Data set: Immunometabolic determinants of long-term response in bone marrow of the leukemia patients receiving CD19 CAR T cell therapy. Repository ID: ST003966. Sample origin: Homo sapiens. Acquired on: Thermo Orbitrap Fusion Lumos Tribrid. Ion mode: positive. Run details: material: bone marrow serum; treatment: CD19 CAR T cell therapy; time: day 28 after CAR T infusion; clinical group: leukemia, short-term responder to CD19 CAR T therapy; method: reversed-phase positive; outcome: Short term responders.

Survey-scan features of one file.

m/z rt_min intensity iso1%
126.136 0.35 8.6e5 -
141.959 0.38 5.7e6 -
140.982 0.38 2.3e6 -
130.008 0.38 1.4e6 -
125.986 0.41 1.6e6 -
130.008 0.44 1.5e6 -
126.136 0.48 8.8e5 -
130.966 0.50 1.1e6 -
113.964 0.51 3.0e6 -
140.982 0.51 2.1e6 -
235.181 0.54 2.8e6 15
195.123 0.54 1.9e6 -
125.986 0.55 1.6e6 -
128.951 0.56 1.6e6 -
130.008 0.56 1.4e6 -
130.966 0.56 1.1e6 -
130.008 0.60 1.3e6 -
138.986 0.62 2.4e6 -
140.982 0.62 2.0e6 -
128.951 0.62 1.7e6 -
145.050 0.63 9.5e5 -
130.966 0.66 1.1e6 -
116.966 0.69 5.8e6 -
144.961 0.69 8.5e5 -
125.986 0.71 1.6e6 -
128.951 0.71 1.5e6 -
116.966 0.75 5.4e6 -
138.986 0.75 2.4e6 -
130.008 0.75 1.2e6 -
128.951 0.78 1.5e6 -
130.966 0.78 1.0e6 -
141.959 0.79 6.2e6 -
138.986 0.79 2.4e6 -
140.982 0.79 2.0e6 -
135.945 0.79 9.1e5 -
123.040 0.81 8.4e5 -
132.998 0.83 1.2e6 -
100.024 0.83 1.2e6 14
123.040 0.83 9.7e5 8
111.009 0.84 3.1e6 -
152.036 0.84 1.8e6 -
105.003 0.84 1.7e6 -
143.997 0.84 1.5e6 -
102.970 0.84 1.2e6 -
156.014 0.84 1.2e6 -
235.952 0.85 1.1e6 -
355.070 0.86 5.3e6 26
129.020 0.86 3.5e6 9
137.987 0.86 2.3e6 -
138.986 0.86 1.9e6 -
263.947 0.86 1.5e6 22
132.998 0.86 1.2e6 16
153.033 0.87 2.1e6 5
116.071 0.88 1.9e6 -
130.086 0.89 6.1e6 6
146.165 0.89 2.1e6 -
112.087 0.89 9.0e5 -
288.922 0.91 2.2e6 -
220.935 0.91 1.1e6 -
312.902 0.91 1.0e6 -
244.915 0.91 9.2e5 -
272.944 0.92 5.7e6 -
612.882 0.92 3.8e6 24
340.932 0.92 3.3e6 16
204.957 0.92 2.6e6 14
492.884 0.92 1.2e6 -
356.909 0.92 1.1e6 -
408.919 0.93 4.5e6 20
680.869 0.93 4.2e6 25
816.844 0.93 3.9e6 24
544.894 0.93 3.9e6 21
476.907 0.93 3.5e6 -
884.830 0.93 2.9e6 32
217.105 0.93 2.6e6 -
696.846 0.93 1.5e6 -
560.871 0.93 1.2e6 -
832.820 0.93 1.2e6 -
862.335 0.93 9.6e5 101
1005.797 0.93 8.8e5 -
726.361 0.93 8.6e5 104
748.856 0.94 4.2e6 29
691.866 0.94 2.5e6 29
861.835 0.94 2.3e6 41
827.841 0.94 2.0e6 24
895.828 0.94 1.9e6 -
793.847 0.94 1.9e6 50
1065.796 0.94 1.7e6 -
963.815 0.94 1.6e6 -
733.847 0.94 1.5e6 -
665.861 0.94 1.5e6 -
628.858 0.94 1.5e6 -
424.896 0.94 1.4e6 -
903.815 0.94 1.4e6 -
835.828 0.94 1.3e6 -
767.841 0.94 1.3e6 44
764.833 0.94 1.3e6 -
971.803 0.94 1.1e6 60
589.885 0.94 1.1e6 48
1031.802 0.94 1.0e6 -
900.806 0.94 9.9e5 -
1167.774 0.94 9.6e5 -
760.355 0.94 9.0e5 -
828.342 0.94 8.9e5 53
1099.787 0.94 8.6e5 -
725.860 0.94 2.6e6 -
952.818 0.94 2.4e6 31
759.854 0.94 2.2e6 -
657.872 0.94 2.0e6 40
929.822 0.94 1.8e6 -
699.854 0.94 1.8e6 31
516.998 0.94 1.7e6 -
801.835 0.94 1.7e6 31
1020.805 0.94 1.7e6 -
869.822 0.94 1.6e6 -
623.879 0.94 1.5e6 45
1088.792 0.94 1.1e6 -
896.329 0.94 1.0e6 -
226.964 0.94 9.8e5 -
997.809 0.95 2.1e6 -
313.036 0.95 1.7e6 -
261.131 0.95 9.6e5 -
177.061 0.96 2.9e6 -
718.920 0.96 1.8e6 -
937.810 0.96 1.3e6 -
720.960 0.96 1.2e6 -
726.907 0.96 9.0e5 -
1162.104 0.96 8.8e5 -
133.097 0.97 2.7e6 -
116.071 0.97 2.7e6 -
173.078 0.97 2.3e6 -
463.027 0.97 2.1e6 -
888.888 0.97 2.0e6 -
786.907 0.97 1.9e6 -
652.973 0.97 1.7e6 -
1088.459 0.97 1.6e6 -
1416.727 0.97 1.3e6 -
1184.433 0.97 1.3e6 -
990.869 0.97 1.3e6 -
257.162 0.97 1.1e6 -
1058.851 0.97 9.9e5 -
949.866 0.97 9.7e5 -
609.931 0.97 9.0e5 -
791.844 0.97 8.5e5 -
178.287 0.98 3.0e6 -
1020.138 0.98 2.3e6 -
1065.462 0.98 2.0e6 -
952.150 0.98 1.9e6 -
997.475 0.98 1.9e6 -
922.882 0.98 1.7e6 -
1348.740 0.98 1.7e6 -
870.950 0.98 1.7e6 -
1247.264 0.98 1.7e6 79
1161.436 0.98 1.6e6 -
1382.734 0.98 1.6e6 -
956.876 0.98 1.6e6 -
1048.791 0.98 1.4e6 -
395.039 0.98 1.3e6 -
896.875 0.98 1.2e6 -
1297.412 0.98 1.0e6 -
449.011 0.98 1.0e6 -
1139.442 0.98 1.0e6 -
658.920 0.98 8.7e5 -
856.934 0.98 8.3e5 -
723.857 0.98 8.2e5 -
1084.781 0.99 6.4e6 24
941.320 0.99 6.2e6 -
975.314 0.99 6.1e6 100
635.378 0.99 5.8e6 -
684.844 0.99 5.7e6 17
1058.773 0.99 5.7e6 22
1009.308 0.99 5.6e6 18
1118.774 0.99 5.5e6 -
820.819 0.99 5.3e6 -
711.352 0.99 5.0e6 72
574.876 0.99 4.7e6 -
1246.761 0.99 4.7e6 28
745.346 0.99 4.6e6 73
1212.767 0.99 4.6e6 19
1077.295 0.99 4.5e6 -
752.831 0.99 4.5e6 35
888.805 0.99 4.3e6 -
1043.301 0.99 4.1e6 108
1152.767 0.99 4.0e6 36
677.358 0.99 3.9e6 78
915.314 0.99 3.9e6 72
949.308 0.99 3.9e6 63
531.014 0.99 3.8e6 -
1111.289 0.99 3.4e6 94
1186.760 0.99 3.3e6 -
983.301 0.99 3.3e6 72
956.793 0.99 3.1e6 53
1017.295 0.99 2.9e6 -
1280.754 0.99 2.9e6 -
1220.755 0.99 2.9e6 -
616.857 0.99 2.8e6 -
666.989 0.99 2.7e6 -
599.001 0.99 2.7e6 -
1025.462 0.99 2.6e6 -
1288.742 0.99 2.6e6 -
734.976 0.99 2.5e6 -
1051.288 0.99 2.5e6 -
1024.780 0.99 2.4e6 70
1126.761 0.99 2.4e6 -
1070.787 0.99 2.4e6 -
1119.275 0.99 2.3e6 -
1145.282 0.99 2.2e6 -
980.136 0.99 2.2e6 -
820.901 0.99 2.2e6 -
752.913 0.99 2.2e6 -
1213.270 0.99 2.2e6 -
1092.766 0.99 2.2e6 88
532.895 0.99 2.1e6 -
1254.749 0.99 2.1e6 -
1116.112 0.99 2.0e6 -
609.371 0.99 1.9e6 74
1085.282 0.99 1.9e6 80
1194.748 0.99 1.9e6 -
616.938 0.99 1.8e6 -
567.390 0.99 1.8e6 -
1156.111 0.99 1.6e6 -
1043.134 0.99 1.5e6 -
1053.449 0.99 1.5e6 -
1206.759 0.99 1.4e6 -
787.326 0.99 1.4e6 -
1166.761 0.99 1.4e6 -
889.307 0.99 1.4e6 -
788.948 0.99 1.3e6 -
1184.099 0.99 1.3e6 -
685.345 0.99 1.3e6 76
100.758 0.99 1.3e6 -
719.339 0.99 1.3e6 -
884.162 0.99 1.2e6 -
1390.722 0.99 1.2e6 -
1161.765 0.99 1.2e6 -
540.888 0.99 1.2e6 -
1025.282 0.99 1.2e6 140
584.985 0.99 1.2e6 -
1111.122 0.99 1.2e6 -
1071.454 0.99 1.2e6 -
1024.862 0.99 1.1e6 -
813.893 0.99 1.1e6 -
1252.086 0.99 1.1e6 -
1229.755 0.99 1.0e6 -
171.063 0.99 1.0e6 -
1274.748 0.99 1.0e6 -
938.938 0.99 9.6e5 -
1255.250 0.99 9.2e5 -
847.326 1.00 5.3e6 64
779.339 1.00 5.1e6 62
601.384 1.00 5.0e6 41
813.333 1.00 4.7e6 87
881.320 1.00 4.7e6 58
327.052 1.00 4.1e6 -
643.365 1.00 3.9e6 71
178.290 1.00 3.9e6 -
155.079 1.00 3.1e6 -
393.083 1.00 2.8e6 36
802.963 1.00 2.7e6 -
462.862 1.00 2.0e6 -
923.300 1.00 1.2e6 -
821.320 1.00 1.2e6 -
259.064 1.00 1.1e6 -
651.353 1.00 1.1e6 -
935.805 1.01 6.3e6 -
310.913 1.01 4.5e6 -
969.798 1.01 4.3e6 -
1003.793 1.01 3.8e6 -
734.814 1.01 3.8e6 -
802.801 1.01 3.5e6 -
174.938 1.01 3.1e6 -
244.924 1.01 2.7e6 -
938.776 1.01 2.7e6 -
164.920 1.01 2.1e6 -
135.003 1.01 1.8e6 -
394.874 1.01 1.2e6 -
201.073 1.01 1.0e6 -
726.828 1.02 5.7e6 -
666.828 1.02 4.6e6 -
794.814 1.02 4.3e6 -
598.840 1.02 3.8e6 -
197.101 1.02 2.7e6 -
258.899 1.02 2.1e6 -
195.099 1.02 1.1e6 -
200.041 1.03 4.0e6 -
219.083 1.03 3.7e6 -
188.176 1.03 3.2e6 -
178.059 1.03 2.6e6 -
188.139 1.03 2.1e6 -
306.977 1.03 1.3e6 -
169.986 1.04 6.3e6 -
170.092 1.04 5.4e6 -
151.048 1.04 4.9e6 -
219.026 1.04 4.2e6 -
208.891 1.04 4.0e6 -
150.014 1.04 4.0e6 -
207.014 1.04 3.1e6 -
155.043 1.04 2.3e6 -
105.110 1.05 2.6e6 -
164.029 1.06 5.2e6 -
143.988 1.06 4.4e6 -
120.065 1.06 3.7e6 6
494.842 1.06 1.6e6 -
142.047 1.06 1.3e6 -
496.839 1.06 1.0e6 -
136.048 1.06 5.0e6 3
192.024 1.06 3.5e6 -
318.970 1.06 3.1e6 6
170.042 1.06 2.8e6 -
198.085 1.06 2.4e6 -
214.006 1.06 2.4e6 -
176.103 1.06 2.0e6 -
271.965 1.06 1.8e6 -
376.928 1.06 1.7e6 -
378.925 1.06 1.6e6 11
145.985 1.06 1.3e6 -
127.039 1.06 1.1e6 -
288.075 1.06 8.6e5 -
220.067 1.06 8.2e5 -
261.011 1.07 5.9e6 8
325.113 1.07 2.8e6 16
441.074 1.07 2.0e6 18
499.033 1.07 1.9e6 17
198.097 1.07 1.6e6 -
159.076 1.07 1.5e6 -
227.125 1.07 1.3e6 -
316.111 1.07 1.1e6 -
280.092 1.08 5.7e6 8
338.050 1.08 1.2e6 -
274.089 1.09 1.1e6 -
252.108 1.09 1.1e6 -
292.046 1.09 8.6e5 -
309.129 1.10 2.0e6 13
331.111 1.10 8.3e5 -
203.150 1.11 2.8e6 8
154.059 1.11 1.7e6 -
370.073 1.11 1.4e6 -
249.156 1.11 1.1e6 -
365.105 1.12 2.0e6 15
181.008 1.12 1.0e6 -
141.066 1.13 2.3e6 -
138.055 1.14 1.9e6 19
427.095 1.14 9.0e5 15
276.119 1.15 3.1e6 12
298.101 1.15 1.6e6 11
320.083 1.15 8.6e5 -
160.034 1.16 4.0e6 4
130.050 1.16 9.2e5 -
132.077 1.17 2.8e6 -
527.158 1.17 1.9e6 21
153.127 1.17 8.3e5 -
130.086 1.18 1.7e6 -
143.082 1.18 1.7e6 -
171.076 1.19 1.0e6 -
268.245 1.19 1.4e6 20
296.047 1.19 1.2e6 -
145.105 1.20 2.0e6 -
223.064 1.20 1.5e6 -
246.091 1.20 1.1e6 -
145.049 1.20 1.1e6 -
176.128 1.20 8.3e5 -
175.108 1.21 1.2e6 -
229.118 1.23 3.5e6 11
137.987 1.27 8.8e5 -
346.009 1.27 8.6e5 14
337.015 1.30 1.8e6 15
217.105 1.30 1.6e6 -
358.996 1.30 1.4e6 15
137.987 1.30 1.1e6 -
113.964 1.30 1.0e6 -
188.128 1.31 1.6e6 -
414.984 1.31 1.3e6 13
147.076 1.31 1.1e6 -
130.050 1.31 1.1e6 -
140.982 1.31 9.0e5 9
116.966 1.32 3.1e6 -
371.020 1.32 3.0e6 15
393.002 1.32 1.8e6 15
141.959 1.33 2.0e6 -
113.964 1.33 1.1e6 -
355.070 1.34 5.8e6 28
277.103 1.34 9.5e5 -
484.126 1.36 1.3e6 18
460.304 1.36 1.2e6 -
335.175 1.36 1.1e6 -
132.102 1.36 9.7e5 -
139.050 1.36 8.4e5 -
170.100 1.38 4.0e6 7
438.322 1.38 2.3e6 24
178.288 1.38 1.4e6 -
482.286 1.38 1.1e6 -
420.312 1.38 1.0e6 -
313.193 1.38 9.7e5 -
317.212 1.38 8.4e5 -
414.342 1.38 8.3e5 -
429.306 1.38 8.2e5 -
430.272 1.39 1.6e6 -
140.068 1.39 1.9e6 -
269.125 1.39 1.3e6 -
162.050 1.39 1.1e6 -
203.139 1.41 3.3e6 10
